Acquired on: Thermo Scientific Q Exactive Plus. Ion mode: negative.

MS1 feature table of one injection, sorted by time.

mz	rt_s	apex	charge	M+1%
315.1361	657	2.0e5	-	-
368.1912	657	7.1e4	1	25
587.2891	658	7.7e5	1	36
327.2187	658	2.1e5	1	19
431.2120	658	8.2e4	1	20
367.2114	658	7.1e4	1	24
465.1956	658	8.1e4	1	28
401.0889	658	1.5e5	1	21
485.2228	658	1.0e5	1	27
511.3290	659	1.6e5	1	31
517.2855	659	1.7e5	1	30
592.2399	659	9.2e4	-	-
513.3453	660	7.5e4	1	35
403.2712	660	8.9e5	1	23
487.2860	660	1.4e5	1	39
227.1297	661	2.0e5	1	12
537.2155	661	8.4e4	1	23
437.2555	661	7.6e4	1	36
391.2502	661	5.0e5	1	26
553.3221	661	2.8e5	1	36
467.2123	661	1.5e5	1	28
531.3009	661	7.8e4	1	30
588.2924	662	3.8e5	-	-
201.1503	662	8.8e4	1	14
360.0958	662	7.7e4	1	16
423.2764	664	5.2e5	1	24
283.1196	664	3.1e5	1	15
483.3342	664	3.0e5	1	31
315.1361	664	1.9e5	-	-
640.3722	664	8.0e4	1	38
469.2817	665	7.6e5	-	-
397.2606	665	1.4e5	1	24
315.0521	665	1.1e5	-	-
638.3561	665	1.0e5	1	36
589.2951	665	9.2e4	1	24
146.9664	666	9.2e5	-	-
242.1769	666	6.0e5	1	14
591.2363	666	3.2e5	1	34
464.1837	666	2.2e5	1	23
91.0038	666	2.0e5	-	-
605.3001	666	1.5e5	1	39
543.2565	666	1.4e5	1	31
308.1386	666	1.3e5	2	58
553.3398	666	9.2e4	-	-
117.0195	666	2.3e5	-	-
579.3301	666	2.1e5	1	26
507.2062	666	1.9e5	1	22
191.0355	666	1.7e5	-	-
553.2115	666	1.4e5	1	25
466.2666	666	1.3e5	1	50
505.2586	666	1.2e5	1	19
84.0079	666	1.0e5	-	-
552.2037	666	9.0e4	-	-
329.0678	666	7.7e4	-	-
492.2596	667	8.5e5	1	27
405.2657	667	8.2e5	1	26
451.2713	667	3.9e5	1	33
90.6214	667	3.6e5	-	-
514.2789	667	2.1e5	1	36
90.7329	667	1.9e5	-	-
813.5780	667	1.8e5	1	71
84.0093	667	1.7e5	-	-
497.3133	667	1.7e5	1	34
90.6198	667	1.4e5	-	-
128.0356	667	1.3e5	-	-
465.2399	667	1.2e5	1	36
113.3231	667	1.0e5	-	-
101.8217	667	9.0e4	-	-
851.5962	667	8.6e4	1	58
869.5374	667	8.1e4	1	50
868.5312	667	7.7e4	-	-
90.7314	667	7.6e4	-	-
905.5914	667	7.2e4	1	33
445.1152	668	7.9e5	1	27
413.2015	668	5.5e5	1	25
529.2858	668	1.6e5	-	-
415.2177	668	1.1e5	1	29
331.2501	670	1.4e5	1	20
375.1858	671	1.3e5	1	18
540.3384	671	7.6e4	1	32
535.1475	671	4.7e5	1	28
341.1042	671	1.3e5	1	17
471.2438	672	7.3e5	1	27
451.2716	672	3.3e5	1	29
499.3295	672	2.6e5	1	26
423.2769	672	2.2e5	1	25
283.1562	672	1.3e5	1	15
645.2952	673	2.6e5	1	42
555.2266	673	2.1e5	1	24
572.2168	673	7.7e4	1	27
466.2000	674	4.4e5	1	25
227.1298	674	8.8e4	1	15
513.3451	675	8.9e5	1	31
415.1811	675	7.4e4	1	23
799.4656	675	9.3e4	1	43
490.2649	676	8.3e4	1	39
379.0447	676	3.2e5	1	19
565.2856	676	2.2e5	1	28
481.3185	676	2.1e5	1	29
336.1608	676	1.2e5	2	45
